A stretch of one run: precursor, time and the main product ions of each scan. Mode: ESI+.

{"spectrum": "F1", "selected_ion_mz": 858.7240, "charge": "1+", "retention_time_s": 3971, "mz": [184.0285, 841.7522, 577.5063, 282.9655, 603.5515, 585.4869, 589.5268, 563.5081, 559.5911, 599.4911, 573.4905, 823.7291, 587.5101, 717.7312, 601.5912, 549.4878, 696.7447, 561.4954, 799.5742, 537.6053, 673.5724, 185.0087, 575.5862, 841.0507, 535.5662, 613.6047, 771.5696, 594.4987], "int": [1000, 443, 374, 144, 127, 118, 114, 112, 111, 104, 90, 80, 78, 77, 76, 74, 66, 60, 55, 49, 48, 42, 42, 41, 38, 34, 34, 31]}

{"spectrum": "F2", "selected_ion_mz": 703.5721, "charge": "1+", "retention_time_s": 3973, "mz": [184.0186, 685.5894, 364.3165, 365.2530], "int": [1000, 204, 120, 107]}

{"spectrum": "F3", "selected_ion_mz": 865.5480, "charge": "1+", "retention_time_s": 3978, "mz": [491.4948, 473.4953, 339.9482, 848.4413], "int": [1000, 600, 103, 103]}

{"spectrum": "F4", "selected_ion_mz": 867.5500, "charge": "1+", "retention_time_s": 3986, "mz": [493.5160, 491.5076, 475.5095, 492.5009, 473.4980, 782.5923, 474.5136, 850.4660, 808.6606, 807.7020, 339.9475, 849.2888, 341.9028, 341.0002, 585.5986], "int": [1000, 771, 516, 478, 409, 389, 333, 289, 238, 89, 86, 83, 58, 51, 42]}

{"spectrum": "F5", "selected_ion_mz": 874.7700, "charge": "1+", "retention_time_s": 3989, "mz": [857.7671, 575.5073, 603.5453, 577.5379, 602.5486, 574.5023, 576.5208, 601.5322, 839.7733, 573.5172, 605.6171, 550.5187, 551.5059, 604.5596, 629.5596, 600.5467, 689.6771, 549.4817, 619.5380, 628.6113], "int": [1000, 605, 494, 375, 344, 333, 255, 226, 160, 126, 79, 69, 68, 65, 58, 52, 50, 38, 37, 35]}

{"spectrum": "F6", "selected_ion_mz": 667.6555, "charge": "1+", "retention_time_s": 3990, "mz": [649.7423, 544.5341, 659.0456, 543.4790, 611.5069, 283.3010, 311.3874, 284.2963, 650.6314, 341.8124, 610.3946, 309.2881, 637.0544, 569.5579, 651.4418, 322.1746, 596.9824, 527.7526, 612.5794, 615.1715, 482.8764, 637.7084, 609.3124, 327.2996, 372.6978, 385.4731, 529.6485, 607.4370, 584.5208, 580.4249, 538.2175, 310.3051, 604.5601, 593.6985, 353.2622, 255.9851], "int": [1000, 801, 689, 460, 398, 287, 231, 200, 139, 126, 114, 95, 89, 77, 70, 64, 61, 59, 57, 55, 52, 49, 47, 46, 46, 45, 44, 43, 42, 40, 39, 39, 38, 38, 38, 37]}

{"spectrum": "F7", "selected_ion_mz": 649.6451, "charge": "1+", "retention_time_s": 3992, "mz": [375.3730, 393.3772, 631.6833, 239.2305, 337.2715, 267.1810, 225.1676, 183.0943, 253.2189, 297.2322, 197.2353, 169.0872, 211.1474, 593.4413, 632.6111, 155.0632, 141.0894, 281.2654, 339.2816, 630.7640, 127.1354, 257.2862, 363.2781, 594.4429, 367.2848, 295.2993, 619.5740, 392.3931, 394.4092, 298.1890, 319.3067, 376.4049, 235.1700, 620.4096, 240.2149, 340.3405], "int": [1000, 961, 734, 630, 611, 472, 470, 447, 441, 417, 400, 380, 324, 307, 270, 269, 222, 220, 214, 142, 116, 97, 91, 90, 84, 78, 72, 66, 65, 61, 60, 59, 57, 55, 55, 53]}

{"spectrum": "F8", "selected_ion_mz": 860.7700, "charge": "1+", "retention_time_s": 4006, "mz": [561.5040, 589.5230, 575.5062, 843.7444, 603.5245, 563.5186, 184.0051, 547.4900, 601.5177, 590.1779], "int": [1000, 915, 827, 384, 158, 53, 48, 45, 42, 37]}

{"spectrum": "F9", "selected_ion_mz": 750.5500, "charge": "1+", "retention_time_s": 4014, "mz": [364.2318, 390.2599, 387.2556, 732.5541, 392.2618, 361.3104, 609.5140, 359.2253, 365.2443, 626.6312, 366.3214, 707.4767, 184.1189], "int": [1000, 663, 435, 375, 303, 177, 133, 89, 76, 59, 36, 35, 33]}

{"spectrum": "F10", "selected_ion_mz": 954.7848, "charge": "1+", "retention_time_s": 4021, "mz": [697.4984, 609.5068, 672.4882, 937.7812, 626.5271, 671.5518, 625.5656, 673.5154, 698.5174, 604.5770, 627.6157, 351.1596, 936.6772, 695.5484, 650.5295, 653.6270, 605.5286, 655.5275, 352.2259, 895.6044, 293.2098, 240.2445, 649.5143, 603.5558], "int": [1000, 999, 866, 702, 540, 435, 289, 192, 104, 68, 62, 61, 61, 59, 55, 54, 54, 52, 51, 43, 37, 35, 33, 31]}

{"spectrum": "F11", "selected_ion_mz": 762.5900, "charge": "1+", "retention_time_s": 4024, "mz": [184.0243, 577.5464, 185.0148, 186.0316, 378.2819], "int": [1000, 351, 267, 99, 41]}

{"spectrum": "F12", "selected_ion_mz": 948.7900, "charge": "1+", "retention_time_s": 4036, "mz": [603.5514, 931.8413, 649.5552, 627.5642, 647.5176, 311.2168, 651.5791, 913.8000], "int": [1000, 413, 154, 107, 70, 51, 44, 32]}

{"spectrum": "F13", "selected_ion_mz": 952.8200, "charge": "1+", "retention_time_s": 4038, "mz": [935.7817, 653.5510, 652.5609, 604.5554, 605.5511, 603.5630, 651.5563, 917.8155, 936.5912], "int": [1000, 354, 283, 217, 204, 73, 71, 42, 35]}

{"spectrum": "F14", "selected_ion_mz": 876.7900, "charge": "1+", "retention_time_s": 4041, "mz": [577.5173, 576.5449, 605.5674, 859.7846, 604.5660, 575.5661, 603.5850, 578.2104], "int": [1000, 711, 461, 368, 341, 241, 193, 47]}

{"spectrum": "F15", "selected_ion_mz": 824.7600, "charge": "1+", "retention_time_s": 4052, "mz": [579.5522, 551.5146, 524.5090, 525.4922, 550.5131, 578.5485, 523.4948, 807.7649, 549.5374, 577.5559, 552.5264, 553.5242], "int": [1000, 979, 843, 792, 785, 752, 301, 238, 216, 188, 56, 50]}

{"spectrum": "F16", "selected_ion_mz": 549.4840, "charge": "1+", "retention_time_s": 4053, "mz": [549.4897, 265.2045, 211.1554, 237.1862, 239.1526, 247.1949, 321.2444, 285.2061, 313.2358, 135.0461, 475.4406, 219.1585, 137.0554, 123.0492, 121.0618, 149.0574, 293.1996, 151.0696, 163.0887, 193.1376, 165.1147, 265.8465, 493.4462, 269.2202, 177.1017], "int": [1000, 385, 200, 143, 85, 84, 77, 75, 69, 60, 58, 46, 45, 43, 33, 33, 31, 28, 20, 18, 17, 16, 14, 12, 12]}

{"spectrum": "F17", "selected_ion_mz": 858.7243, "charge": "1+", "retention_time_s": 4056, "mz": [184.0099, 576.5130, 575.5347, 604.5647, 603.5398, 601.5204, 840.7565, 602.5435, 839.8113, 282.9854, 577.6030, 841.7839, 717.6531, 599.5851, 501.4808, 502.5214, 594.5148, 339.2849, 673.6369, 574.5093, 771.6235, 530.5149, 573.5523, 529.5191, 629.6411], "int": [1000, 647, 639, 412, 378, 275, 266, 205, 144, 110, 96, 75, 67, 64, 49, 45, 43, 39, 39, 35, 34, 34, 34, 32, 32]}

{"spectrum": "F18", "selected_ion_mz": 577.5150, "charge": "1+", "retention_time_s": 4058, "mz": [577.5070, 265.1894, 239.1692, 321.2220, 247.1823, 313.2281, 503.5555, 135.0457, 151.0581, 237.1435, 149.0507, 221.2334, 123.0454, 137.0491, 266.2130, 165.0850, 121.0969, 521.4755, 163.0683, 238.1963, 341.2721, 267.2235], "int": [1000, 374, 211, 101, 98, 76, 65, 36, 27, 27, 26, 23, 23, 22, 22, 21, 20, 17, 16, 16, 15, 12]}

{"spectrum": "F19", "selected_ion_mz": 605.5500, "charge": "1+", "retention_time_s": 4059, "mz": [605.5555, 265.2040, 267.2173, 266.2138, 531.5249, 247.1693, 321.3066, 341.2610, 249.1919, 135.1055, 322.2518, 549.4871, 151.0800, 323.2770, 149.0665, 587.4594, 248.1998, 340.2858, 293.2408, 163.1284, 165.0598, 137.0328, 339.2442, 325.3615], "int": [1000, 371, 161, 87, 85, 81, 77, 43, 31, 31, 29, 27, 26, 24, 23, 22, 22, 18, 18, 17, 17, 16, 14, 12]}

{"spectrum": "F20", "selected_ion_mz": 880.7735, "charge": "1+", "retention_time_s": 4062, "mz": [880.7742, 535.5154, 598.5085, 597.5079, 863.7842, 623.5245, 626.5357, 625.5437, 599.5323, 624.5219, 609.5453, 821.6784, 600.5668, 621.5084, 576.5228, 311.2194, 575.5104, 627.5134, 536.1785, 579.5031, 604.5614], "int": [1000, 523, 373, 292, 287, 185, 179, 124, 107, 99, 83, 67, 60, 47, 41, 26, 25, 23, 21, 19, 18]}

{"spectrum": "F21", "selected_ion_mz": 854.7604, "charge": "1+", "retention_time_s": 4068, "mz": [509.5009, 854.7580, 597.5085, 571.4778, 837.7803, 599.5135, 572.4865, 600.5211, 598.4882, 609.5153, 625.5222, 311.2019, 573.5090, 601.5544, 795.6638, 626.5411, 595.4476, 549.5213, 575.5859, 510.2792, 577.5061, 240.2086], "int": [1000, 811, 646, 416, 392, 335, 213, 178, 174, 137, 68, 56, 56, 43, 43, 42, 39, 37, 33, 32, 32, 31]}

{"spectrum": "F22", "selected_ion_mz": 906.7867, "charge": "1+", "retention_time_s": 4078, "mz": [624.5281, 623.5261, 889.8906, 626.5453, 650.5249, 600.5339, 625.5254, 649.5199, 599.5641, 647.5922, 847.6578, 602.6370, 561.5656, 627.5812, 605.6573, 888.8344, 601.7397, 622.5651, 598.5175, 577.5897, 646.5437, 604.7684, 651.6747, 287.0331, 621.5323], "int": [1000, 437, 318, 314, 282, 272, 219, 189, 110, 95, 93, 84, 70, 59, 53, 52, 44, 43, 43, 42, 39, 37, 37, 36, 31]}

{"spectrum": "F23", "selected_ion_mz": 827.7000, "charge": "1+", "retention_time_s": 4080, "mz": [571.4975, 573.5108, 599.5093, 572.4821, 545.4714, 628.5626, 600.5328, 574.5226, 546.5355, 549.5064, 551.5653, 550.5819, 552.5878, 523.5137, 577.5844, 575.4037, 543.4868], "int": [1000, 450, 404, 383, 337, 184, 152, 139, 112, 95, 66, 59, 48, 45, 42, 40, 36]}

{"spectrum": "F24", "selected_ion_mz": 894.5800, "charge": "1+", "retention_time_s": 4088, "mz": [611.5217, 520.5478, 502.5205, 612.5297, 549.5174, 625.5614, 877.7318, 626.5986, 519.5624, 501.5738, 639.6537, 597.5747, 339.9633, 623.5717, 589.6161, 877.0991, 595.6082, 613.5626, 809.6008, 651.6671, 603.6732, 835.6333, 609.6396, 637.5694, 635.5618, 590.5626, 598.6219], "int": [1000, 810, 490, 490, 454, 453, 336, 276, 194, 147, 98, 95, 86, 78, 75, 72, 57, 56, 54, 51, 49, 44, 44, 44, 43, 39, 35]}

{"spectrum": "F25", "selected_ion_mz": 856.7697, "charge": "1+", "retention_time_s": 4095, "mz": [839.7401, 509.5112, 611.5668, 597.5264, 599.5085, 535.5244, 840.4781, 184.0021], "int": [1000, 715, 295, 110, 73, 61, 44, 36]}

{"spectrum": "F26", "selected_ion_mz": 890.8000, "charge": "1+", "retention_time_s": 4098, "mz": [591.5582, 590.5529, 605.5702, 873.8104, 604.5720, 589.5420, 603.5504, 619.5904, 577.5299, 576.5391, 618.5702, 617.6186, 592.5754, 855.7932], "int": [1000, 881, 534, 470, 452, 254, 147, 98, 91, 78, 68, 53, 41, 32]}

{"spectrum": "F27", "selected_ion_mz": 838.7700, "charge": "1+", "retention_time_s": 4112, "mz": [565.5109, 564.5259, 539.5029, 553.5337, 538.5061, 552.5349, 579.5369, 551.5175, 578.5338, 563.5222, 653.5810, 821.7655, 593.5678, 537.5026, 550.5219, 592.5538, 566.4933, 567.5439, 577.5380, 536.6252, 524.5080, 525.4875, 549.5161, 591.5593], "int": [1000, 859, 419, 416, 414, 380, 354, 296, 271, 226, 206, 193, 180, 173, 140, 122, 99, 88, 70, 60, 53, 48, 38, 31]}

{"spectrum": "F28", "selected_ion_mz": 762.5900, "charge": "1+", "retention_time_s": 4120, "mz": [183.9962, 577.5555, 184.9834, 186.0208, 378.2325], "int": [1000, 338, 256, 91, 37]}

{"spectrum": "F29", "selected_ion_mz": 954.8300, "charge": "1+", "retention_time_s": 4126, "mz": [937.8571, 606.5801, 653.5609, 607.5954, 655.5779, 654.5792, 652.5502, 605.5809, 919.8158, 681.6548, 627.5342, 651.5869, 680.5909], "int": [1000, 203, 187, 186, 184, 142, 129, 72, 42, 37, 33, 31, 30]}

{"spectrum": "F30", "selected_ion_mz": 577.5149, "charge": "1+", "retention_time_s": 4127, "mz": [577.5207, 265.2100, 239.1883, 321.2434, 247.1964, 313.2277, 503.4805, 135.0379, 151.0689, 165.1080, 149.0493, 221.1805, 137.0446, 123.0492, 121.0618, 163.0799, 521.5475, 297.2180, 293.2124], "int": [1000, 436, 236, 118, 106, 100, 63, 38, 31, 29, 29, 25, 25, 23, 18, 17, 17, 15, 14]}

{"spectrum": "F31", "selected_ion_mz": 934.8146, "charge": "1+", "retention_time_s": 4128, "mz": [589.5522, 917.8300, 651.6472, 652.5490, 674.5673, 675.5308, 635.5195, 283.0458, 649.5711, 626.6485, 625.6147, 311.3155, 650.5846, 605.5438, 673.7639, 623.6653, 630.5479, 624.5593, 587.7372, 693.5504, 629.6270, 653.5758, 286.9076, 676.3729, 606.6031, 916.6839, 648.5470, 749.5207, 654.5692, 798.2546, 313.2571, 631.6830, 679.5496], "int": [1000, 962, 728, 533, 448, 247, 179, 164, 141, 117, 116, 94, 75, 72, 72, 71, 70, 60, 58, 58, 56, 55, 55, 44, 44, 42, 38, 38, 36, 36, 36, 32, 32]}

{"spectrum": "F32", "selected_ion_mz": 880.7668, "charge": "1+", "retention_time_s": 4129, "mz": [599.5204, 623.5182, 625.5319, 580.5717, 579.5652, 581.5493, 863.8168, 577.5341, 606.5703, 607.5594, 578.6063, 605.5556, 595.4956, 603.5585, 604.5351, 240.1773, 821.6730], "int": [1000, 631, 474, 306, 262, 197, 150, 138, 136, 102, 101, 83, 81, 67, 35, 32, 30]}

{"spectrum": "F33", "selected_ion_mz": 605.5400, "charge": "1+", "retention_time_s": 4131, "mz": [265.1976, 266.2073, 267.2132, 531.5176, 247.1886, 321.2377, 322.2432, 341.2606, 340.2914, 248.1890, 530.5226, 293.2986, 149.0572, 323.2589, 135.0415, 339.2390, 249.2017, 165.1244, 151.0939, 549.6039, 137.0708, 163.0824, 136.0485, 587.4514, 153.0680, 177.1744], "int": [1000, 558, 389, 260, 234, 212, 136, 135, 127, 115, 111, 85, 82, 80, 78, 74, 72, 68, 58, 56, 51, 47, 33, 32, 30, 30]}

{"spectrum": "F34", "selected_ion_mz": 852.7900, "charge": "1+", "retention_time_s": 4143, "mz": [578.5480, 579.5084, 552.5410, 553.5324, 577.5560, 551.5375, 835.7844, 550.5317, 607.5626, 606.5700, 580.2523, 834.7415], "int": [1000, 963, 553, 477, 300, 247, 127, 71, 71, 58, 47, 38]}

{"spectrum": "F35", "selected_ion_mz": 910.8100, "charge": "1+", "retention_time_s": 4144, "mz": [650.5505, 626.5739, 580.5618, 282.9986, 892.8596, 628.5897, 654.5682, 893.7955, 627.5626, 651.5932, 579.5562, 649.6208, 625.5701, 313.3010, 653.7217, 314.2938, 565.6012, 564.6224, 284.1076, 369.3864, 370.4229, 652.5524], "int": [1000, 355, 292, 279, 223, 201, 170, 162, 148, 146, 143, 143, 124, 104, 92, 89, 85, 75, 38, 35, 34, 31]}

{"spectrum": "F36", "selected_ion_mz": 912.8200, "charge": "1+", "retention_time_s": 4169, "mz": [628.5371, 895.9034, 894.8224, 652.6097, 627.5264, 630.5419, 283.0463, 656.6058, 629.5234, 651.5143, 631.6360, 565.6434, 606.5989, 655.5989, 653.5751, 563.5645, 564.5577, 605.6796, 591.5021, 284.0246, 612.5567, 650.6575, 610.4595, 346.2173, 786.6892, 814.6951, 345.2986, 609.4486, 554.5414, 585.5536, 611.5056, 553.5735, 639.5486, 877.8326, 613.5039, 644.7082], "int": [1000, 828, 781, 637, 495, 250, 226, 156, 142, 129, 113, 113, 109, 105, 87, 86, 79, 73, 70, 66, 61, 56, 53, 52, 52, 51, 50, 48, 48, 46, 46, 46, 45, 44, 40, 38]}

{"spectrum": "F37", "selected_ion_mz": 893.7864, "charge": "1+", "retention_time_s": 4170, "mz": [563.5457, 611.5555, 651.5450, 653.5693, 313.2194, 637.5582, 875.7805, 593.5648, 594.5576, 592.5688, 876.8187, 579.5370, 369.2598, 619.5703, 580.5381, 620.5733, 577.5852], "int": [1000, 457, 232, 152, 146, 89, 84, 82, 68, 55, 53, 50, 44, 39, 35, 34, 31]}

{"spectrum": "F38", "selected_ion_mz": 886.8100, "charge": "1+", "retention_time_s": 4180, "mz": [869.7889, 538.5368, 539.5354, 613.5558, 627.5331, 282.9661, 537.5397, 868.8200, 612.5660, 626.5223, 587.5231, 629.5430, 589.6570, 602.6151, 630.5726, 604.5119], "int": [1000, 251, 214, 124, 104, 104, 99, 90, 75, 67, 50, 42, 37, 34, 34, 31]}

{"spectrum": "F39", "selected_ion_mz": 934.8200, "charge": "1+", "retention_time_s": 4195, "mz": [649.5319, 653.5865, 650.5179, 917.8600, 634.6776, 625.5514, 651.6583, 678.6160, 633.5774, 635.6888, 674.5961, 652.6653, 606.6802, 677.6119, 602.5667, 607.6110, 675.5847, 605.6326, 604.6609, 628.6030, 632.6271, 601.5568, 283.0160, 917.0867, 603.6441, 627.6024, 287.0436, 631.6549, 589.8384, 656.6759, 663.7213, 661.7476, 623.4471], "int": [1000, 483, 323, 316, 244, 243, 234, 214, 203, 185, 167, 152, 149, 144, 131, 124, 110, 109, 94, 87, 72, 67, 54, 54, 51, 40, 39, 37, 37, 34, 32, 32, 31]}

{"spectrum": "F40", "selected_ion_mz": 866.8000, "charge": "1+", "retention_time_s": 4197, "mz": [593.5565, 592.5616, 579.5377, 567.5533, 566.5427, 578.5538, 565.5410, 564.5316, 849.8044, 866.8025, 581.5540, 591.5495, 580.5661, 552.5163, 553.5356, 577.5545, 607.5816, 563.5445, 551.5729, 606.5987, 594.5815], "int": [1000, 823, 714, 705, 651, 607, 524, 314, 281, 253, 216, 207, 184, 167, 166, 156, 115, 114, 82, 75, 35]}

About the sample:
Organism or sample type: Homo sapiens
MS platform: LTQ Orbitrap Velos
Preparation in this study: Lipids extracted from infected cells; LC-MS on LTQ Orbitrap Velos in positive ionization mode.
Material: cells
Method: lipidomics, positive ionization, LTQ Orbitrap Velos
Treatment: mock infection
Time: 48 h post-infection
Strain: 2B4
Dose: MOI 5
Study: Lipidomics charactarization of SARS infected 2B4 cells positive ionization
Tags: proteomics
